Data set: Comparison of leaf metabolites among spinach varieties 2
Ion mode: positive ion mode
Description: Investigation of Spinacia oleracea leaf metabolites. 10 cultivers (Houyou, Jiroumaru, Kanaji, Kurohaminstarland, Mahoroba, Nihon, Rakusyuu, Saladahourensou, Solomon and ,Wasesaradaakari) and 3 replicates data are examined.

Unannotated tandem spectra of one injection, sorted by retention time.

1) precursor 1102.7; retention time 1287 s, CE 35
peaks = [(339.3, 7), (372.3, 4), (391.2, 4), (485.3, 24), (486.3, 17), (487.3, 5), (504.4, 4), (505.5, 3), (536.1, 4), (598.3, 3), (607.4, 8), (608.4, 8), (632.5, 4), (647.3, 32), (648.4, 23), (665.3, 100), (666.4, 74), (860.2, 4), (891.3, 7), (892.6, 13), (893.5, 5), (971.6, 7), (989.6, 4), (1043.3, 8), (1044.3, 23), (1074.7, 5), (1083.7, 18), (1084.6, 34)]

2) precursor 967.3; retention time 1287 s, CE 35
peaks = [(321.2, 15), (375.3, 10), (445.4, 12), (465.9, 34), (636.2, 6), (787.5, 33), (795.3, 19), (805.4, 56), (852.7, 8), (881.8, 4), (938.5, 15), (941.2, 100)]

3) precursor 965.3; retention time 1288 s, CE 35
peaks = [(321.2, 10), (333.1, 30), (339.1, 100), (345.1, 84), (375.3, 29), (410.8, 8), (441.2, 6), (465.2, 46), (495.3, 6), (537.6, 9), (547.3, 31), (626.9, 67), (633.4, 7), (640.9, 9), (658.3, 11), (717.1, 15), (767.3, 11), (784.4, 6), (801.2, 6), (802.3, 11), (849.1, 10), (869.7, 30), (888.9, 22), (915.3, 20), (924.1, 62), (933.1, 18), (945.3, 61), (947.3, 14)]

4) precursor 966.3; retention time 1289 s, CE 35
peaks = [(317.3, 6), (318.1, 15), (321.2, 6), (333.1, 93), (339.1, 100), (345.3, 5), (375.2, 35), (465.2, 41), (471.2, 8), (495.2, 19), (500.8, 11), (627.1, 26), (632.9, 9), (671.1, 8), (832.7, 31), (947.2, 4)]

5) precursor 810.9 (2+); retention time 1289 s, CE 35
peaks = [(308.2, 3), (456.3, 4), (666.1, 23), (671.5, 3), (679.9, 51), (680.5, 36), (681.7, 3), (722.6, 22), (723.5, 4), (727.5, 5), (728.3, 4), (736.3, 100), (737.0, 88), (787.9, 20), (788.5, 20), (793.2, 11), (794.0, 6), (801.8, 6), (994.4, 4), (1065.4, 13), (1066.4, 6), (1164.5, 29), (1165.6, 14), (1221.5, 11), (1222.6, 8)]

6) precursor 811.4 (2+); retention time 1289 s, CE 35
peaks = [(666.2, 11), (679.8, 22), (680.5, 36), (722.4, 4), (723.1, 11), (727.8, 4), (736.7, 100), (737.5, 19), (787.8, 7), (788.5, 13), (793.1, 4), (793.9, 4), (802.1, 6), (994.5, 4), (1065.5, 7), (1066.5, 5), (1164.5, 14), (1165.5, 12), (1166.5, 4), (1221.5, 6), (1222.6, 6)]

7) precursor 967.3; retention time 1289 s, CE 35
peaks = [(340.2, 26), (345.0, 5), (377.1, 6), (465.3, 36), (466.1, 40), (627.8, 3), (629.3, 8), (635.2, 21), (787.4, 6), (791.6, 16), (804.8, 6), (805.4, 100), (819.7, 7), (830.3, 18), (854.0, 20)]

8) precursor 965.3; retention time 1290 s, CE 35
peaks = [(311.1, 3), (317.0, 12), (332.2, 12), (333.1, 24), (339.2, 100), (345.1, 17), (356.8, 5), (375.2, 41), (411.3, 4), (447.0, 9), (465.2, 82), (471.2, 4), (495.2, 14), (568.4, 6), (600.4, 9), (609.5, 6), (622.9, 4), (627.0, 11), (797.2, 5), (813.3, 3), (844.5, 6), (928.9, 25), (934.0, 8)]

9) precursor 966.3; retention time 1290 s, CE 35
peaks = [(317.2, 6), (318.2, 19), (321.2, 6), (332.2, 9), (333.2, 84), (339.1, 100), (345.1, 4), (375.2, 20), (465.1, 25), (471.0, 9), (495.2, 19), (500.9, 9), (627.1, 20), (632.6, 4), (633.2, 8), (832.9, 28)]

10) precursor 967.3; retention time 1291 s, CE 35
peaks = [(318.3, 4), (339.9, 11), (345.1, 6), (375.2, 14), (436.1, 24), (554.5, 9), (633.2, 11), (635.3, 15), (752.3, 17), (805.4, 100), (820.3, 5), (873.4, 9), (881.4, 3), (927.1, 9), (933.4, 9), (949.4, 22)]

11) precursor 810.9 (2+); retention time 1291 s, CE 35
peaks = [(308.2, 6), (421.3, 4), (456.3, 4), (555.3, 3), (665.9, 13), (666.7, 7), (679.9, 50), (680.5, 37), (722.7, 23), (727.6, 8), (728.4, 4), (736.3, 100), (737.0, 71), (780.4, 3), (788.1, 28), (789.0, 5), (793.3, 7), (794.2, 7), (801.7, 7), (994.4, 8), (995.4, 3), (1065.4, 14), (1066.5, 7), (1164.5, 32), (1165.5, 18), (1166.6, 3), (1221.6, 10), (1222.6, 8)]

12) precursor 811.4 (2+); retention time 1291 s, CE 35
peaks = [(308.2, 3), (665.8, 7), (666.6, 7), (680.1, 45), (681.1, 11), (722.7, 11), (723.6, 3), (728.2, 5), (736.7, 100), (737.5, 18), (788.2, 17), (789.0, 5), (793.3, 7), (794.1, 4), (801.7, 3), (1065.5, 7), (1066.4, 5), (1164.6, 13), (1165.6, 12), (1166.7, 4), (1221.5, 5), (1222.5, 5)]

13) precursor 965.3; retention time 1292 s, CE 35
peaks = [(318.2, 32), (339.0, 29), (375.0, 57), (465.3, 100), (768.9, 17), (806.4, 20), (810.6, 39), (815.6, 25), (817.4, 21), (866.7, 48), (871.7, 46), (887.9, 51), (892.9, 29), (900.4, 35), (913.6, 47), (914.7, 16), (924.0, 60), (927.8, 36), (931.6, 78), (934.8, 42), (935.6, 30), (936.4, 71), (942.7, 28), (943.6, 42), (947.6, 22), (949.0, 20), (953.3, 69), (954.1, 16)]

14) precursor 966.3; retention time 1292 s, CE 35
peaks = [(317.4, 3), (318.2, 13), (331.1, 4), (332.7, 12), (333.3, 75), (339.1, 100), (345.2, 4), (375.3, 19), (465.0, 29), (471.1, 12), (495.0, 19), (501.1, 6), (627.1, 14), (632.9, 9), (671.0, 5), (832.9, 22), (921.3, 4), (949.3, 6), (951.7, 8)]

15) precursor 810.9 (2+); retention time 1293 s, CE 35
peaks = [(666.1, 14), (679.8, 31), (680.5, 29), (722.6, 15), (727.6, 4), (736.6, 100), (737.4, 12), (787.9, 12), (788.7, 14), (793.0, 5), (793.8, 5), (801.7, 4), (994.6, 4), (1065.4, 7), (1066.4, 4), (1164.6, 17), (1165.6, 9), (1221.6, 6), (1222.7, 4)]

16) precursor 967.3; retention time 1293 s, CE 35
peaks = [(325.0, 7), (334.3, 10), (339.1, 6), (340.1, 10), (375.3, 14), (389.3, 4), (430.7, 4), (449.8, 3), (465.2, 6), (466.4, 13), (467.3, 25), (559.1, 8), (659.2, 5), (703.4, 3), (721.4, 8), (784.6, 3), (787.0, 7), (797.1, 13), (805.2, 100), (805.8, 8), (838.0, 11), (865.5, 9), (933.5, 14), (949.2, 8), (952.4, 27)]

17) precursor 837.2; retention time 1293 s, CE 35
peaks = [(291.1, 20), (311.3, 14), (323.2, 100), (325.2, 82), (339.0, 13), (365.1, 20), (367.2, 20), (419.3, 15), (431.2, 16), (449.1, 14), (523.0, 38), (535.3, 14), (537.3, 28), (541.0, 47), (559.2, 79), (565.4, 14), (571.1, 56), (573.2, 22), (589.3, 32), (595.2, 25), (601.1, 16), (753.3, 14), (771.3, 16), (783.2, 29), (795.6, 15), (806.8, 39), (810.7, 14), (818.7, 24)]

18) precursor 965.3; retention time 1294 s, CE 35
peaks = [(287.0, 19), (333.3, 35), (339.1, 75), (345.4, 21), (374.8, 29), (375.4, 20), (446.8, 21), (465.2, 72), (470.5, 16), (476.2, 22), (812.6, 30), (832.8, 31), (869.0, 39), (889.7, 57), (908.8, 51), (910.7, 32), (917.7, 28), (921.9, 23), (924.9, 26), (932.8, 68), (933.5, 14), (935.4, 40), (936.8, 100), (940.4, 47), (942.1, 42), (947.6, 28), (949.3, 68), (952.1, 25)]

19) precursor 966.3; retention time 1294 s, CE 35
peaks = [(319.2, 33), (361.1, 29), (375.9, 34), (465.3, 65), (466.3, 46), (627.2, 25), (665.4, 18), (719.2, 20), (739.2, 22), (803.4, 28), (805.1, 20), (822.6, 100), (864.2, 36), (889.4, 53), (891.2, 42), (904.8, 98), (908.1, 33), (925.5, 63), (929.9, 53), (934.2, 75), (936.7, 33), (941.5, 75), (943.8, 16), (949.1, 95), (950.1, 44), (952.9, 20), (954.1, 18), (960.8, 16)]

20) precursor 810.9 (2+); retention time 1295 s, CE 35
peaks = [(308.2, 4), (456.2, 5), (538.4, 4), (666.0, 22), (679.9, 46), (680.5, 40), (722.7, 23), (727.6, 3), (728.4, 3), (736.3, 100), (737.0, 95), (780.3, 3), (787.8, 15), (788.6, 20), (793.2, 12), (794.1, 6), (801.9, 8), (994.5, 6), (995.6, 3), (1065.5, 13), (1066.5, 7), (1164.5, 32), (1165.6, 16), (1166.6, 4), (1221.6, 12), (1222.7, 11)]

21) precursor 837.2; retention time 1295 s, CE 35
peaks = [(251.1, 39), (253.3, 28), (291.3, 39), (311.1, 81), (315.6, 22), (323.2, 68), (325.3, 100), (365.4, 21), (391.2, 28), (449.3, 21), (461.1, 24), (505.0, 26), (523.1, 75), (535.3, 32), (537.2, 52), (541.3, 67), (559.1, 97), (571.3, 22), (573.1, 56), (589.2, 80), (753.1, 36), (754.6, 30), (773.9, 27), (801.0, 47), (804.3, 25), (806.7, 25), (818.3, 27), (819.3, 26)]

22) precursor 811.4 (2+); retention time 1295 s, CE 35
peaks = [(308.1, 3), (666.2, 11), (666.9, 3), (680.2, 56), (680.9, 7), (722.4, 4), (723.1, 11), (727.7, 4), (736.7, 100), (737.5, 30), (788.3, 21), (789.1, 9), (793.2, 5), (793.8, 3), (802.0, 7), (994.5, 3), (1065.6, 6), (1066.5, 7), (1164.5, 11), (1165.5, 16), (1166.6, 5), (1221.6, 5), (1222.6, 6)]

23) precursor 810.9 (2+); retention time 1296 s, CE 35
peaks = [(308.2, 5), (456.2, 4), (538.4, 3), (666.2, 23), (671.8, 4), (680.1, 78), (680.9, 6), (722.6, 19), (723.5, 5), (727.7, 9), (736.4, 100), (737.0, 78), (788.2, 28), (789.0, 5), (793.4, 15), (801.7, 7), (994.5, 5), (995.5, 3), (1065.5, 11), (1066.6, 6), (1164.6, 22), (1165.6, 14), (1166.5, 4), (1221.5, 11), (1222.7, 5)]

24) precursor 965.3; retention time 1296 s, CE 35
peaks = [(339.2, 19), (344.8, 15), (372.5, 17), (465.1, 50), (495.2, 22), (734.9, 29), (799.5, 17), (802.4, 14), (812.4, 18), (823.7, 17), (829.4, 31), (832.9, 17), (847.6, 34), (865.9, 13), (885.1, 18), (905.6, 26), (906.2, 40), (909.3, 53), (918.6, 17), (923.5, 28), (925.7, 19), (928.0, 23), (929.2, 100), (932.4, 36), (933.5, 83), (937.0, 46), (947.0, 87), (949.2, 61)]

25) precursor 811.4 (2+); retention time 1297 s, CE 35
peaks = [(666.2, 15), (667.0, 3), (679.8, 16), (680.5, 50), (681.5, 3), (723.0, 18), (728.1, 5), (736.7, 100), (737.5, 31), (788.0, 5), (788.6, 15), (793.7, 11), (794.5, 4), (801.8, 3), (994.4, 4), (1065.4, 5), (1066.5, 6), (1067.6, 3), (1164.5, 9), (1165.6, 17), (1166.7, 5), (1221.5, 4), (1222.6, 6)]

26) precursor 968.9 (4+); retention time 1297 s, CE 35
peaks = [(904.2, 41), (908.6, 44), (911.6, 26), (923.9, 38), (928.5, 64), (932.6, 54), (936.0, 42), (936.8, 48), (940.5, 32), (944.7, 27), (947.1, 45), (949.1, 41), (951.7, 54), (953.2, 53), (953.9, 100), (956.1, 92), (957.7, 41), (1172.7, 32), (1210.8, 54), (1231.1, 33), (1231.9, 31), (1234.2, 29), (1235.1, 26), (1237.1, 45), (1243.0, 90), (1243.9, 27), (1248.2, 73), (1253.4, 36)]

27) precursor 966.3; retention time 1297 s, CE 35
peaks = [(339.2, 25), (340.2, 17), (341.6, 13), (370.4, 10), (568.3, 7), (591.6, 6), (616.5, 6), (618.2, 11), (627.6, 17), (635.4, 7), (663.3, 6), (727.2, 6), (803.1, 18), (817.5, 16), (836.4, 44), (851.1, 11), (876.4, 16), (906.4, 8), (922.4, 6), (928.7, 59), (929.5, 14), (930.2, 26), (934.6, 8), (941.4, 100), (945.8, 37), (948.2, 21), (949.6, 7), (954.3, 22)]

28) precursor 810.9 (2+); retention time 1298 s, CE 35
peaks = [(666.1, 12), (679.9, 34), (680.5, 26), (722.7, 15), (727.6, 3), (728.6, 4), (736.6, 100), (737.5, 9), (788.1, 14), (793.2, 7), (801.6, 5), (994.5, 4), (1065.4, 9), (1066.5, 3), (1164.6, 17), (1165.6, 8), (1221.6, 8), (1222.6, 4)]

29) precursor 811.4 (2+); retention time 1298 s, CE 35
peaks = [(665.8, 5), (666.5, 10), (680.2, 47), (681.1, 11), (722.8, 14), (723.6, 4), (727.8, 5), (728.6, 4), (736.8, 100), (737.6, 26), (787.8, 4), (788.6, 20), (793.7, 7), (801.7, 6), (994.5, 4), (995.5, 3), (1065.5, 7), (1066.5, 6), (1164.6, 15), (1165.6, 14), (1166.6, 5), (1221.6, 5), (1222.6, 7), (1223.6, 3)]

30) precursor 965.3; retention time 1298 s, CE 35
peaks = [(317.0, 30), (333.3, 15), (339.1, 18), (371.2, 9), (375.4, 6), (412.5, 7), (460.1, 10), (465.1, 6), (481.4, 6), (495.3, 6), (521.0, 6), (609.5, 5), (630.6, 24), (646.2, 14), (726.5, 10), (779.7, 21), (813.6, 48), (815.5, 10), (836.0, 6), (856.0, 65), (862.9, 13), (874.4, 6), (904.7, 35), (925.6, 13), (946.8, 100), (949.4, 28), (951.2, 45), (953.1, 39)]

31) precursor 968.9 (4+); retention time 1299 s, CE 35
peaks = [(904.1, 24), (908.4, 37), (923.8, 30), (928.3, 30), (932.2, 34), (935.9, 26), (936.9, 53), (940.1, 38), (941.2, 33), (949.1, 51), (951.5, 38), (953.5, 88), (955.2, 30), (956.0, 81), (1144.8, 23), (1153.5, 25), (1208.5, 23), (1210.8, 35), (1213.8, 21), (1225.8, 27), (1231.5, 22), (1237.4, 78), (1242.7, 58), (1243.4, 38), (1244.0, 25), (1248.5, 100), (1254.0, 38), (1259.8, 25)]

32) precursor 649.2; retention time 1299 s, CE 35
peaks = [(182.2, 34), (275.4, 33), (328.2, 11), (336.2, 14), (437.3, 13), (441.3, 42), (485.1, 20), (486.8, 96), (517.3, 41), (534.1, 16), (559.7, 39), (583.1, 100), (600.3, 23), (605.3, 86), (607.5, 88), (617.4, 64), (624.5, 67)]

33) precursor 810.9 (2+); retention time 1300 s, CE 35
peaks = [(456.2, 4), (665.9, 14), (666.5, 10), (679.9, 49), (680.5, 35), (722.6, 19), (727.8, 9), (736.3, 100), (737.0, 82), (788.0, 32), (788.9, 5), (793.2, 8), (794.1, 5), (801.9, 8), (994.5, 8), (995.5, 4), (1065.5, 11), (1066.5, 5), (1164.5, 25), (1165.6, 17), (1166.6, 4), (1221.6, 12), (1222.5, 7), (1223.7, 3)]

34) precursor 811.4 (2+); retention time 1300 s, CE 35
peaks = [(666.2, 12), (679.8, 19), (680.5, 40), (723.0, 8), (736.7, 100), (737.5, 27), (788.2, 18), (788.9, 5), (793.2, 7), (794.0, 6), (801.8, 6), (994.4, 4), (995.5, 3), (1065.5, 7), (1066.6, 7), (1164.6, 13), (1165.6, 13), (1166.5, 6), (1221.6, 6), (1222.6, 6)]

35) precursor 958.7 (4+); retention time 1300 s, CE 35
peaks = [(897.6, 21), (921.5, 64), (922.7, 44), (925.8, 77), (929.3, 41), (930.3, 31), (934.7, 21), (938.1, 45), (940.4, 58), (942.2, 51), (943.0, 44), (944.9, 23), (945.5, 29), (1147.7, 23), (1164.4, 21), (1196.8, 25), (1216.2, 26), (1217.1, 24), (1222.2, 24), (1223.1, 56), (1224.6, 22), (1226.7, 25), (1227.8, 30), (1228.8, 49), (1229.4, 36), (1233.4, 42), (1234.2, 100), (1240.1, 56)]

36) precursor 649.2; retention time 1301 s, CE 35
peaks = [(205.0, 54), (207.1, 63), (279.1, 54), (299.2, 68), (321.0, 22), (331.2, 27), (333.0, 57), (389.0, 59), (440.2, 96), (502.3, 35), (506.6, 84), (545.4, 36), (569.1, 38), (575.1, 77), (609.5, 19), (619.3, 24), (620.3, 28), (631.5, 100), (632.7, 54)]

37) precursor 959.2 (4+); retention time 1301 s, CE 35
peaks = [(897.7, 36), (917.4, 45), (921.7, 26), (922.5, 45), (925.8, 44), (926.6, 26), (930.4, 57), (942.6, 56), (945.0, 31), (945.6, 22), (947.0, 34), (1102.0, 19), (1121.3, 24), (1153.5, 30), (1156.1, 22), (1161.7, 24), (1210.2, 34), (1217.0, 19), (1222.8, 42), (1226.3, 21), (1228.4, 20), (1229.1, 40), (1229.8, 26), (1234.1, 100), (1235.1, 35), (1239.0, 20), (1240.1, 44), (1240.8, 23)]

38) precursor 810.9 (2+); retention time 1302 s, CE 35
peaks = [(308.2, 3), (439.3, 4), (456.2, 5), (666.1, 20), (680.1, 78), (680.9, 8), (722.7, 18), (728.1, 9), (736.4, 100), (737.0, 73), (788.1, 26), (789.1, 6), (793.2, 15), (794.1, 7), (801.8, 5), (994.4, 5), (995.6, 5), (1065.6, 12), (1066.5, 5), (1164.5, 29), (1165.6, 15), (1166.6, 5), (1221.5, 10), (1222.6, 6)]

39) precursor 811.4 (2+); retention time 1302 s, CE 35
peaks = [(666.5, 12), (671.7, 3), (680.4, 58), (722.8, 15), (723.5, 4), (728.2, 6), (736.4, 26), (737.1, 100), (788.5, 26), (793.7, 11), (802.0, 6), (1066.5, 8), (1164.6, 7), (1165.6, 20), (1166.6, 5), (1221.6, 3), (1222.6, 7)]

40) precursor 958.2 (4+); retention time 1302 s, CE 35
peaks = [(897.5, 25), (912.9, 18), (914.5, 25), (916.8, 29), (917.7, 37), (922.1, 57), (925.5, 26), (926.2, 46), (928.9, 23), (929.8, 23), (933.7, 23), (938.2, 23), (942.5, 69), (944.9, 39), (1153.3, 34), (1158.8, 20), (1163.9, 17), (1195.8, 21), (1203.3, 22), (1216.8, 35), (1222.3, 30), (1223.2, 41), (1228.2, 31), (1229.0, 43), (1233.9, 100), (1238.8, 25), (1239.7, 51), (1240.4, 24)]

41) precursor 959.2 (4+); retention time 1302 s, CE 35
peaks = [(897.6, 25), (919.3, 18), (921.6, 54), (922.4, 18), (925.1, 21), (926.3, 61), (929.2, 21), (930.6, 32), (934.2, 18), (940.6, 17), (942.9, 100), (945.3, 48), (947.1, 51), (1153.7, 21), (1159.0, 17), (1185.3, 20), (1190.8, 21), (1197.4, 18), (1217.4, 17), (1222.6, 30), (1223.6, 54), (1228.1, 24), (1229.2, 50), (1230.1, 30), (1234.3, 99), (1235.2, 23), (1239.5, 52), (1245.2, 16)]

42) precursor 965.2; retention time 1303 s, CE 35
peaks = [(333.2, 9), (472.7, 8), (495.2, 29), (536.3, 21), (608.4, 8), (609.7, 9), (613.1, 7), (637.2, 10), (663.6, 14), (679.4, 12), (733.7, 47), (750.5, 15), (760.0, 14), (762.2, 7), (763.3, 9), (765.2, 12), (769.4, 7), (778.3, 19), (803.4, 10), (832.4, 52), (882.2, 21), (887.8, 37), (894.8, 9), (897.6, 32), (928.4, 25), (933.3, 7), (940.4, 13), (946.9, 100)]

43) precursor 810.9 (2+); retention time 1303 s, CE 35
peaks = [(308.2, 5), (439.1, 5), (665.8, 8), (666.5, 10), (680.0, 68), (680.9, 7), (722.6, 18), (727.8, 7), (736.3, 100), (737.0, 84), (788.2, 29), (788.9, 3), (792.8, 4), (793.6, 15), (801.6, 6), (994.4, 7), (1065.5, 16), (1066.5, 5), (1164.6, 29), (1165.7, 13), (1221.5, 10), (1222.6, 5)]

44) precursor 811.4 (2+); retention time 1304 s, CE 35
peaks = [(308.3, 4), (439.2, 3), (456.3, 3), (666.2, 17), (680.1, 65), (680.9, 13), (722.7, 16), (723.5, 5), (727.8, 6), (736.3, 74), (737.1, 100), (788.2, 30), (789.1, 5), (792.7, 3), (793.7, 12), (801.7, 12), (802.5, 3), (994.5, 4), (1065.5, 10), (1066.5, 8), (1164.6, 24), (1165.6, 20), (1166.6, 4), (1221.5, 7), (1222.5, 7)]

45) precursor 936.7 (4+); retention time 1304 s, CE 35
peaks = [(876.5, 24), (883.7, 25), (896.7, 26), (900.0, 34), (900.7, 44), (902.1, 34), (904.2, 28), (905.0, 37), (908.2, 24), (909.2, 45), (912.6, 67), (921.0, 31), (921.8, 30), (1116.1, 23), (1135.6, 24), (1151.8, 22), (1161.7, 43), (1167.4, 25), (1168.2, 27), (1188.4, 35), (1194.5, 30), (1198.1, 30), (1199.8, 67), (1200.8, 100), (1205.5, 30), (1211.0, 43), (1211.8, 64), (1216.8, 48)]

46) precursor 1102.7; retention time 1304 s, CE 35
peaks = [(339.2, 6), (372.1, 3), (485.3, 19), (486.3, 18), (487.3, 4), (504.3, 7), (536.3, 6), (607.2, 7), (608.3, 8), (633.3, 3), (647.3, 21), (648.4, 30), (665.3, 86), (666.3, 100), (745.5, 3), (746.5, 4), (892.4, 13), (893.4, 10), (971.6, 9), (989.6, 5), (1043.7, 8), (1044.6, 20), (1074.5, 6), (1083.8, 11), (1084.7, 41)]

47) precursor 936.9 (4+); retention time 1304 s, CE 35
peaks = [(884.0, 31), (895.8, 26), (900.4, 48), (901.6, 34), (904.2, 38), (905.1, 54), (908.5, 93), (909.3, 34), (918.4, 26), (921.2, 56), (923.7, 29), (1131.9, 26), (1132.9, 27), (1161.4, 32), (1162.3, 36), (1165.1, 27), (1167.5, 38), (1168.3, 31), (1170.3, 38), (1178.9, 31), (1188.5, 33), (1197.5, 69), (1200.2, 100), (1204.7, 26), (1205.8, 58), (1211.0, 95), (1211.9, 31), (1216.5, 65)]

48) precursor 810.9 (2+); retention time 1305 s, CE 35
peaks = [(666.2, 13), (680.1, 51), (681.1, 5), (722.5, 7), (723.1, 8), (727.7, 6), (736.6, 100), (737.4, 9), (788.2, 18), (793.0, 4), (793.7, 7), (801.8, 4), (994.4, 4), (1065.5, 7), (1066.5, 4), (1164.5, 16), (1165.5, 9), (1221.6, 7), (1222.6, 4)]

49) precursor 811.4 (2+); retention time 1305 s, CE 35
peaks = [(308.3, 4), (666.0, 7), (666.7, 8), (680.2, 56), (681.0, 15), (722.7, 11), (723.5, 5), (727.8, 5), (736.4, 35), (737.0, 100), (738.1, 4), (788.3, 16), (789.0, 8), (793.3, 8), (794.0, 7), (801.8, 6), (994.4, 4), (1065.6, 7), (1066.6, 6), (1164.6, 13), (1165.5, 21), (1166.6, 7), (1221.5, 6), (1222.5, 7)]

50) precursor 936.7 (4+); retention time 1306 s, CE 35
peaks = [(896.4, 26), (899.7, 37), (900.8, 33), (901.7, 22), (903.9, 25), (904.7, 31), (905.7, 21), (908.3, 46), (909.1, 36), (912.5, 44), (914.9, 23), (921.2, 51), (922.0, 22), (1132.1, 23), (1133.2, 27), (1135.8, 26), (1151.9, 26), (1161.9, 23), (1167.9, 36), (1185.7, 31), (1188.2, 23), (1198.2, 23), (1200.3, 100), (1205.4, 24), (1206.3, 24), (1211.3, 62), (1216.1, 26), (1217.0, 23)]

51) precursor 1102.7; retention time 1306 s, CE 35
peaks = [(339.1, 8), (391.5, 4), (485.3, 25), (486.3, 23), (487.3, 7), (504.3, 5), (599.4, 4), (607.3, 11), (608.4, 5), (633.4, 4), (647.3, 25), (648.3, 25), (665.3, 100), (666.3, 93), (746.4, 5), (875.9, 4), (891.6, 5), (892.5, 11), (893.2, 4), (970.5, 4), (971.5, 9), (988.5, 4), (989.6, 6), (1043.5, 6), (1044.4, 26), (1074.5, 5), (1083.6, 13), (1084.6, 48)]
